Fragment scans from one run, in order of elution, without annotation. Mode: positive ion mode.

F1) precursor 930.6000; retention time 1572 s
339.3973:4 510.8204:7 546.5148:5 548.2916:5 577.5449:6 626.5283:5 652.6134:4 655.1861:7 656.6270:6 689.0125:5 748.6459:4 826.5287:4 838.3318:4 850.0784:5 856.4778:9 857.6719:5 858.7861:4 874.5800:21 884.3708:11 886.8422:6 894.7543:12 895.7570:9 901.6448:5 912.6177:100 913.5594:14 915.1597:4

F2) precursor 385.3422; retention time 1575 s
143.0755:4 173.0686:5 176.1085:13 243.1580:18 270.2766:11 273.1331:5 293.2148:6 311.2493:6 329.1581:22 349.2549:5 366.3665:5 367.2837:100

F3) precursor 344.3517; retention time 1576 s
106.1292:2 283.3381:2 287.3051:2 288.2647:19 298.3399:28 316.3098:2 326.2981:11 327.2280:7 344.3481:100

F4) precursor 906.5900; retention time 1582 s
520.6125:7 537.3023:6 538.4264:8 568.4757:5 573.6504:5 576.8582:6 577.5715:8 591.4187:6 597.6167:5 620.5007:5 621.8563:6 622.5095:7 645.7029:10 646.6208:21 665.4879:6 667.2244:5 688.5170:9 721.5499:23 746.5317:6 777.4540:25 805.6881:7 808.6956:5 817.6582:5 832.5113:5 846.7894:10 847.7449:7 850.5927:10 860.6334:7 868.5759:7 870.6031:20 871.8356:11 874.6235:7 877.6447:20 888.7516:100 889.7070:50 895.1088:8

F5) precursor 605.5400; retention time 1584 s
135.0721:8 137.1142:5 149.0800:7 151.1003:6 153.1444:4 163.1231:4 165.1217:5 247.2166:21 248.2245:12 249.2234:7 265.2263:100 266.2349:66 267.2401:32 321.2717:22 322.2755:15 323.3533:7 348.2939:5 530.5251:13 531.5101:18 549.4093:12 587.4947:26 588.4638:5

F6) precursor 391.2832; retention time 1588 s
71.0935:13 113.0542:41 148.9584:91 166.9794:20 261.0086:42 279.1070:100 347.1704:6 373.2974:10

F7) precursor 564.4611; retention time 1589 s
270.2341:100 270.8517:6 321.1880:23 546.4809:50

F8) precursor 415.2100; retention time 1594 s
119.0568:100 126.9971:7 132.9823:5 277.0833:7 295.0836:26 299.2191:6 331.1914:7 359.2343:7 397.3081:13

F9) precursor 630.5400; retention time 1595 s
269.1919:5 270.1892:8 271.1843:5 341.2988:41 342.2908:100 343.2908:95 344.2770:35 612.4956:5

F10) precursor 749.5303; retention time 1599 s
184.0353:64 184.9926:9 364.2468:5 550.5873:12 564.5674:32 577.6169:15 651.5875:8 713.5220:13 719.4507:47 731.5560:100 732.5812:9

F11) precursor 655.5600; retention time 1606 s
143.0162:25 145.0357:32 157.0215:29 159.0771:32 161.0564:20 169.0382:19 171.0665:36 173.0726:33 183.0475:22 185.0826:39 186.0781:23 187.1141:19 199.0914:35 200.0752:19 201.0986:40 202.1094:25 211.0784:19 213.1056:34 214.1103:26 267.2159:33 268.1927:29 295.2040:20 296.1854:20 313.2007:27 314.2140:29 341.2924:90 342.2838:100 369.2512:77 370.2642:97 371.3269:28 521.3900:25 580.5364:22 599.3526:57 637.5126:46 638.3612:20 655.5505:98

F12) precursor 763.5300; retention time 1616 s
184.0732:100 185.0766:22 186.0775:13 577.5201:5 578.5222:55

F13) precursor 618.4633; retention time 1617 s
184.0153:7 265.2476:5 279.2141:11 315.2040:6 316.2123:7 337.2796:5 339.2837:4 341.2668:7 342.3006:7 343.3262:6 475.3450:4 476.3243:4 531.3190:28 543.5801:4 544.5681:6 545.3530:6 562.4536:8 572.4644:4 582.4999:5 583.4771:11 599.6614:11 600.4877:100 601.4009:36

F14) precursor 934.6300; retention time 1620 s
283.0240:12 652.8353:7 673.6816:11 674.5627:100 692.5554:5 878.6811:10 899.6660:4 905.5886:5 916.7181:21 934.6197:15

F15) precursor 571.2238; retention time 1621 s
197.1411:24 311.2855:10 339.9562:14 459.2592:4 497.4227:5 514.6041:11 515.3651:36 535.4942:8 552.5056:12 553.5602:56 554.2618:100 562.7584:14

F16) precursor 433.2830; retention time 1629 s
315.2285:3 327.2288:10 363.2054:26 397.3070:68 433.2834:100

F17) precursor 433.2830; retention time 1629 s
363.2144:45 377.2464:11 397.3171:100 415.3152:8

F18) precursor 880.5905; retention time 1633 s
184.0075:25 552.3047:9 570.4001:62 579.7239:6 605.5578:4 607.6196:12 621.5795:13 651.7916:7 695.6032:4 779.5905:4 782.6756:6 793.5182:52 794.5562:6 808.6042:4 821.5642:8 824.6216:12 826.7818:11 834.6013:4 842.4717:5 844.6600:15 862.0619:12 862.6784:100 863.5947:27

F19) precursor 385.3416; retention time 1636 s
81.0696:8 96.1120:4 97.0935:43 105.0614:5 131.0594:12 133.1021:7 142.1667:6 143.0458:6 145.1228:4 147.1328:7 159.1709:6 162.1268:5 173.0974:24 175.1252:8 176.1369:61 178.1852:4 180.1663:75 181.0916:13 183.1434:10 188.1434:6 190.2030:23 192.1549:12 208.2438:16 209.1927:38 210.1675:85 226.2086:29 227.2102:23 243.2103:100 270.3081:10 271.2057:7 329.1946:32 339.3083:5 349.3244:5 357.3576:5 367.3130:87

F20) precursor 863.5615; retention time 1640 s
183.9890:5 510.4771:17 511.4736:16 539.3378:10 603.6107:30 611.3989:5 649.6367:5 651.6111:5 652.5726:60 653.5748:5 677.8774:8 678.6757:100 817.6405:11 819.6298:19 827.6581:9 834.6953:8 845.6423:69 846.5477:12

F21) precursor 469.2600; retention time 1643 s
327.2290:6 363.2054:36 397.3069:30 399.1819:34 433.2834:100 469.2603:48

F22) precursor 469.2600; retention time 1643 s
399.1769:50 413.2323:4 433.2698:100 433.8932:4 451.3689:4

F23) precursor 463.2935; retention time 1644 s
363.1874:73 407.2441:7 427.3365:100 433.2849:9 445.3328:17 463.2989:32

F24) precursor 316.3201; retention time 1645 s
70.0184:6 88.1033:7 106.0725:41 161.1085:4 188.1275:6 232.1111:5 255.2479:7 259.2194:9 260.2264:16 261.0719:21 270.2435:71 272.2699:5 274.1903:5 280.1954:7 286.3173:4 297.3045:17 298.2500:100 299.1552:8

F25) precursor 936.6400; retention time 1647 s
528.4074:5 638.3533:5 639.3542:6 676.5155:14 677.4147:6 694.3817:23 695.3863:27 732.4449:15 733.4578:31 749.5110:9 750.4656:58 751.4168:100 752.0465:4 788.5963:5 789.5222:12 806.5114:9 807.4835:26 845.5713:11 863.3942:10 901.7076:24

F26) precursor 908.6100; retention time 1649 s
283.0410:26 286.1702:7 501.4025:6 562.5206:6 578.5670:6 603.5245:6 625.6708:12 626.5228:9 628.6567:38 647.6092:15 648.6473:100 649.6683:26 650.6348:85 651.2676:5 652.4362:7 666.7130:6 695.7471:14 709.7181:5 712.6898:9 723.6660:11 742.3446:12 817.4830:13 821.7843:5 848.6263:11 849.7282:11 852.6715:6 872.7644:15 873.8560:14 878.5470:6 879.7208:71 880.7800:7 882.1339:8 890.6050:62 891.5567:29 897.7253:39 908.5967:73

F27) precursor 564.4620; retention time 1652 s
270.2806:100 321.1958:24 458.1985:5 546.4842:66

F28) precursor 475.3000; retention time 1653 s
155.0103:4 306.1329:8 307.1105:16 361.1906:11 362.1954:65 363.1985:100 418.2575:9 419.2276:39 419.2705:21

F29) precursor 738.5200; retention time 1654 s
184.0732:100 185.0769:25 186.0776:11

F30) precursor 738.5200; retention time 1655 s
184.0180:100 184.9976:27 186.0332:12 597.5891:5 720.6210:6 721.4819:5

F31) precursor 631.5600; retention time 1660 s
145.0691:10 159.0796:8 161.0794:9 163.1131:16 164.0991:10 173.1044:8 175.1020:10 176.0962:6 177.1017:8 187.1154:7 189.1225:11 190.1149:7 201.1337:8 203.1276:8 215.1568:7 216.1431:6 267.2660:21 268.2459:18 271.2265:15 272.2201:16 289.2584:20 290.2450:23 327.2752:8 328.2834:10 341.3250:24 342.3172:30 343.2990:13 345.2799:69 346.2790:100 347.2843:19 538.5516:6 556.5648:20 557.5706:8 574.5965:12 575.5031:6 613.5500:6

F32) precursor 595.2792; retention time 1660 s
239.1819:42 298.2957:8 321.9996:29 539.3400:10 576.4339:5 577.6553:22 578.2883:100

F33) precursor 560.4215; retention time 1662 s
226.2576:4 239.1912:10 251.1388:11 270.3042:4 280.3329:6 289.2087:5 301.0704:20 304.3421:10 306.3273:5 316.3674:20 332.3307:8 360.6699:6 417.2123:8 419.4199:4 426.7196:6 430.2038:5 443.3810:5 445.2668:6 473.3336:9 477.2551:5 486.4202:6 500.5038:16 501.4091:7 504.4710:33 514.4391:6 522.3836:5 524.6274:7 525.4241:15 542.5348:100 543.4073:50

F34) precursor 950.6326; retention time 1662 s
597.3193:7 653.3972:23 691.3356:9 709.3149:95 747.5214:22 765.3746:100 803.5969:8 821.4209:18 859.6038:5

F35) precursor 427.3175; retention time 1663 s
327.1958:100 328.2833:6 345.2190:6 371.2397:16 397.3127:12 409.3164:29 410.3087:6

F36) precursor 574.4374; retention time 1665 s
184.0962:7 270.2898:8 288.2923:5 298.3547:13 304.3213:5 314.2704:5 319.1242:76 327.3114:6 361.2421:15 375.1513:39 399.4126:5 405.2958:4 411.4756:6 413.4164:8 427.3005:16 441.3181:11 444.3130:4 445.3761:11 455.3559:17 473.3752:5 500.4233:25 501.3808:8 514.4765:12 515.5614:5 517.1551:12 518.3467:71 528.3961:9 529.4510:5 538.3909:18 539.3902:19 556.4070:100 557.4503:40 565.4229:7

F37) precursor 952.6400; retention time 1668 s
598.3355:4 599.3327:4 653.2792:8 654.3237:20 655.3042:27 691.4119:4 692.5577:18 693.5246:10 709.4181:15 710.3991:61 711.3843:83 748.4368:11 749.4844:24 765.5372:17 766.4988:55 767.4688:100 805.5952:10 822.6884:8 823.5713:15 861.6987:7 879.4774:5 934.5778:7

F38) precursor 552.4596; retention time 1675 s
270.2231:15 281.1455:6 298.2882:100 316.3083:5 342.2278:12 496.3047:11 534.4814:95 535.4858:66

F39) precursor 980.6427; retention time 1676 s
259.1407:25 527.4781:4 635.2686:4 637.5467:8 639.5020:14 673.6595:5 729.5152:7 747.4859:11 763.5497:4 785.4803:36 795.3532:8 803.4886:42 819.8171:6 841.6851:100 851.5658:11 859.5829:39 897.7223:89 906.6295:7 915.7122:15 921.7489:4 924.6864:4 931.7316:5 936.1880:6 940.2051:5 962.7361:23 963.6802:10

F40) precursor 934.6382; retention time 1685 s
527.3268:9 583.3399:4 637.3586:5 674.5564:4 675.4163:6 693.3620:32 731.5145:26 749.4064:100 787.5699:12 805.3816:24 843.5774:9 861.6182:6 899.6520:12

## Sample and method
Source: Homo sapiens
Mass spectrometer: LTQ Orbitrap Velos
Preparation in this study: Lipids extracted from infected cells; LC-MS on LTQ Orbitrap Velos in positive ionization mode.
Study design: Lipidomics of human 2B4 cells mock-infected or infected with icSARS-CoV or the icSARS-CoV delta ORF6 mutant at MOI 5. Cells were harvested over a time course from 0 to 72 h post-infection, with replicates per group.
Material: cells
Treatment: icSARS-CoV delta ORF6 mutant infection
Dose: MOI 5
Strain: 2B4
Time: 0 h post-infection
Method: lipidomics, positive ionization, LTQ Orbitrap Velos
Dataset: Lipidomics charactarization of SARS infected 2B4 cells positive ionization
